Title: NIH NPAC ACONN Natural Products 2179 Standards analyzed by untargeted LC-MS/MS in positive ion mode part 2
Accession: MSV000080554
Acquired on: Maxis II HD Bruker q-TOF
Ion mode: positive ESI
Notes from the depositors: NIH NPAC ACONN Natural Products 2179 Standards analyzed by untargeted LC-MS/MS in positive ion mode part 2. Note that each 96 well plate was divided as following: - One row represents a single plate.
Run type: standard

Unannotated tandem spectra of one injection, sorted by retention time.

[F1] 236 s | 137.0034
mz	rel. int.
76.9985	10
77.9867	8
86.0037	38
86.9923	22
87.9899	6
95.0089	100
95.9976	62
104.0151	53
107.9898	7
116.0052	6

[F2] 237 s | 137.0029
mz	rel. int.
77.9891	23
78.0384	6
86.0025	41
86.9920	46
87.0275	7
95.0094	93
95.9987	100
99.0013	7
104.0140	26
116.0068	26

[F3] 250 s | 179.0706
mz	rel. int.
78.0449	36
91.0552	25
92.0580	33
93.0339	100
107.0484	12
107.1405	11
121.0284	65
136.0539	26
164.0497	43
179.0737	74

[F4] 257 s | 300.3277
mz	rel. int.
95.0477	7
116.9326	13
157.1053	7
168.9640	8
206.9174	6
212.9020	6
216.9648	7
254.1258	7
282.3121	12
300.3293	100

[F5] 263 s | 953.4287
mz	rel. int.
129.0563	5
165.0556	100
166.0566	8
183.0673	10
231.1029	20
311.1127	28
547.3058	20
548.3148	5

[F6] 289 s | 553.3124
mz	rel. int.
251.0468	70
252.0537	13
307.1100	52
308.1139	12
363.1745	100
364.1789	9
419.2376	65
420.2438	10
475.2991	24
476.3029	11

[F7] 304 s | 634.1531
mz	rel. int.
73.0476	1
91.0512	2
132.9281	1
169.0553	2
225.0585	1
285.0068	1
357.0717	2
475.1880	1
632.1349	1
634.1526	100

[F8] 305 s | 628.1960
mz	rel. int.
73.0479	25
223.0643	62
225.0431	100
285.0078	62
299.0634	82
300.0619	20
355.0715	87
357.0642	17
359.0256	18
371.1047	56

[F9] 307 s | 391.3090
mz	rel. int.
75.0243	3
79.0209	10
87.8919	1
93.0396	2
107.0506	2
121.0712	1
243.7326	1
259.0492	1
346.7477	1
391.3076	100

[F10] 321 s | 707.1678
mz	rel. int.
167.0522	1
223.0639	1
225.0439	2
227.0380	1
286.0158	1
300.0596	1
302.0606	1
361.0215	1
362.0273	1
707.1738	100

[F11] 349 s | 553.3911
mz	rel. int.
263.1937	5
312.1738	4
313.1821	69
314.1858	5
315.1864	3
355.0775	3
371.1081	4
553.3959	100

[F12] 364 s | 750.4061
mz	rel. int.
331.1495	5
487.1882	4
693.3519	17
694.3522	7
695.3574	5
709.3818	100
710.3875	33
711.3840	33

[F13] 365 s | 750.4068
mz	rel. int.
693.3543	15
694.3577	5
695.3539	4
709.3846	100
710.3860	32
711.3833	28

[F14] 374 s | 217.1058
mz	rel. int.
80.9488	5
94.9029	25
105.0691	12
108.0817	10
117.0583	5
153.9392	11
203.1457	14
217.1064	100

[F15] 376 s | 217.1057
mz	rel. int.
80.9439	10
82.9439	9
90.9745	9
96.9630	13
105.0722	9
110.9265	16
118.9699	7
120.9169	7
125.9376	9
217.1084	100

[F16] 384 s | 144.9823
mz	rel. int.
80.9412	11
98.9492	4
103.9588	4
108.9457	18
121.9469	6
121.9676	100
131.9636	42

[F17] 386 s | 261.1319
mz	rel. int.
91.0528	12
105.0315	6
105.0499	6
128.0636	7
161.0986	8
170.9960	11
172.9573	8
186.8727	5
189.0956	10
261.1313	100

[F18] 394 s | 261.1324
mz	rel. int.
105.0391	5
107.0528	4
158.9590	4
164.0986	5
170.9968	11
189.0058	7
189.0958	4
215.8978	6
251.8999	4
261.1314	100

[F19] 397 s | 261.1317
mz	rel. int.
79.0207	8
107.0488	11
139.0817	5
154.9457	7
164.1117	10
170.9979	7
194.0126	12
228.8837	5
231.8710	5
261.1307	100

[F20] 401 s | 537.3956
mz	rel. int.
90.9724	2
275.0612	1
281.3005	2
282.2780	15
283.2823	3
299.3081	4
300.3138	1
497.2922	1
519.5711	1
537.3983	100

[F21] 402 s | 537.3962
mz	rel. int.
107.0611	2
175.0280	2
232.8992	4
282.2820	30
283.2924	4
299.3172	4
329.1757	2
427.7899	2
472.7962	2
537.3994	100

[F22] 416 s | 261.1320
mz	rel. int.
86.0170	4
126.9694	8
136.0759	4
170.9918	12
172.9600	6
176.0006	4
189.0910	5
194.0114	6
228.8956	5
261.1311	100

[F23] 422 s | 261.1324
mz	rel. int.
81.0700	3
91.0553	5
152.9383	3
154.9453	3
161.0997	8
170.9601	3
170.9944	7
194.0140	13
256.8893	6
261.1307	100

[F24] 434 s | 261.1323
mz	rel. int.
105.9568	5
116.9745	6
133.0675	5
157.0439	6
165.0820	6
174.0716	7
190.9884	11
193.8809	5
196.9751	5
261.1326	100

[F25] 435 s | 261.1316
mz	rel. int.
93.0597	5
105.0716	5
132.9518	5
152.9887	7
161.0800	5
170.9996	14
172.9916	7
194.0080	6
210.8831	8
261.1337	100

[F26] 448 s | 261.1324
mz	rel. int.
107.0456	8
117.0648	5
121.0676	5
132.0569	8
142.9821	6
143.0868	12
163.1028	5
194.0084	8
205.1275	5
261.1326	100

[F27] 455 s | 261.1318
mz	rel. int.
119.0883	4
132.0583	4
147.0836	4
164.1117	4
170.9938	8
174.0560	5
189.0906	8
219.1613	4
220.1660	5
261.1316	100

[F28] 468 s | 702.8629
mz	rel. int.
90.9768	43
158.9646	49
226.9524	100
294.9390	9
362.9270	30
430.9149	24

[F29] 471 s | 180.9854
mz	rel. int.
79.0215	69
84.9584	24
116.9493	23
121.9319	41
122.9365	31
136.9551	56
137.9292	29
152.9533	100
154.9628	32
170.9624	76

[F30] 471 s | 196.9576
mz	rel. int.
79.0201	42
88.9080	14
120.9472	15
125.0016	15
134.9575	100
137.9692	21
138.9564	16
143.9754	18
152.9676	37
161.9931	16

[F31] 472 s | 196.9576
mz	rel. int.
90.9431	19
101.9489	20
106.9265	14
134.9560	100
137.9691	20
151.0658	15
152.9674	61
155.9488	14
155.9822	18
168.9598	38

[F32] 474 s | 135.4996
mz	rel. int.
72.9353	52
77.9876	36
86.9924	61
90.9477	81
95.0097	100
95.9996	96
100.9448	40
104.0141	62
108.9580	82
116.9085	40

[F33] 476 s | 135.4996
mz	rel. int.
72.9367	31
76.9366	32
77.9870	23
86.9927	49
90.9477	100
95.0089	68
95.9989	75
100.9432	20
104.0148	71
108.9594	24

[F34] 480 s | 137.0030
mz	rel. int.
77.9871	22
86.0037	26
86.9931	100
87.9978	7
95.0097	97
95.9994	90
97.0050	12
104.0145	52
116.0060	22
125.0115	7

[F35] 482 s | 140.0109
mz	rel. int.
78.9976	38
88.9898	14
90.9878	15
97.0067	100
99.0034	98
101.0013	10
110.0096	20
122.9865	20
124.9647	38
125.0046	8

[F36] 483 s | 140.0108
mz	rel. int.
70.9668	9
78.9993	32
80.9928	44
88.9930	25
97.0070	86
99.0038	100
101.9947	17
117.0128	9
127.9500	12
127.9753	9

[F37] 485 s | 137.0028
mz	rel. int.
77.9892	16
86.0040	46
86.9929	84
87.9967	16
95.0089	95
95.9988	100
97.0037	8
104.0135	56
105.0036	8
116.0057	18

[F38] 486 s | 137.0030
mz	rel. int.
76.9982	6
77.9870	17
86.0039	45
86.9933	67
87.9290	4
95.0099	100
95.9993	58
97.0033	9
104.0149	51
116.0076	6

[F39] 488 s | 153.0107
mz	rel. int.
72.9363	35
78.9962	44
87.9057	16
90.9481	37
97.0079	100
108.9574	17
110.0207	16
123.0073	22
140.9808	26
141.0154	35

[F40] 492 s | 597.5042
mz	rel. int.
154.9887	13
451.4958	17
507.5016	12
519.4986	30
528.4997	100
528.9982	12
529.4980	15
537.5114	16
545.4901	11
565.9603	10

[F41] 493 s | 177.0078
mz	rel. int.
86.0029	30
95.0095	100
96.0061	27
104.0146	43
105.0143	16
108.9933	13
116.0055	16
117.0035	21
125.0119	9
126.0115	8

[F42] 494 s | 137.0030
mz	rel. int.
76.9972	9
77.9880	19
86.0034	19
86.9936	59
90.0012	11
95.0091	100
95.9977	64
104.0147	15
116.0063	14
125.0103	10

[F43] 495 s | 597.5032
mz	rel. int.
395.4830	8
442.5009	11
451.4980	8
507.5007	10
519.4927	19
528.4965	100
529.0026	27
537.4941	24
538.0106	8
545.9564	9

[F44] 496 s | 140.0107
mz	rel. int.
78.9971	45
80.9915	72
97.0082	96
99.0050	100
101.9923	29
110.0132	24
117.0089	21
119.0154	18
124.9646	32
125.0040	18

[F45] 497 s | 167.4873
mz	rel. int.
72.9358	26
79.0212	39
90.9480	32
100.0014	52
101.9997	85
108.9611	24
109.0062	34
134.9201	41
134.9561	100
152.9667	70

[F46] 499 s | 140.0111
mz	rel. int.
78.9932	25
88.9909	33
96.0040	40
97.0076	100
99.0063	78
105.0113	15
108.9873	26
119.0157	22
122.9710	16
124.9666	65

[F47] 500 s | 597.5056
mz	rel. int.
136.9715	7
154.9882	7
170.9576	9
519.4908	23
519.9883	6
528.4990	100
528.9998	14
537.5040	9
545.9594	7
565.9628	9

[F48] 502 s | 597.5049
mz	rel. int.
136.9725	11
154.9843	12
172.9945	16
245.9410	13
442.4910	10
451.4944	14
519.4921	32
528.4990	100
529.0024	33
565.9766	10

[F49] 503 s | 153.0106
mz	rel. int.
78.9939	23
79.0215	19
90.9470	29
97.0075	100
101.0134	15
118.0175	20
122.9685	25
123.0086	15
141.0156	18
141.9874	20

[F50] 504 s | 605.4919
mz	rel. int.
152.9477	56
155.9332	17
168.9622	12
170.9586	100
173.9467	15
188.9676	12
545.4880	94
545.9937	23
546.4935	12
575.4897	17

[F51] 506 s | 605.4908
mz	rel. int.
137.9259	14
152.9477	49
155.9341	12
170.9585	100
188.9666	17
321.9314	9
545.4898	80
545.9905	12
546.4885	13
575.4904	24

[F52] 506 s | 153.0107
mz	rel. int.
78.9968	25
97.0075	100
101.0128	13
106.9740	14
110.0192	22
118.0172	16
123.0074	25
140.9804	43
141.0173	20
141.9904	19

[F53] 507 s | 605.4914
mz	rel. int.
137.9224	10
152.9480	69
155.9337	19
170.9584	100
172.9561	13
188.9681	21
545.4900	94
545.9921	19
546.4898	16
575.4867	21

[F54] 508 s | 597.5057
mz	rel. int.
154.9877	13
442.4827	12
507.5098	11
519.4958	45
528.4977	100
529.0026	20
529.4945	13
537.5067	9
545.9716	9
565.9664	13
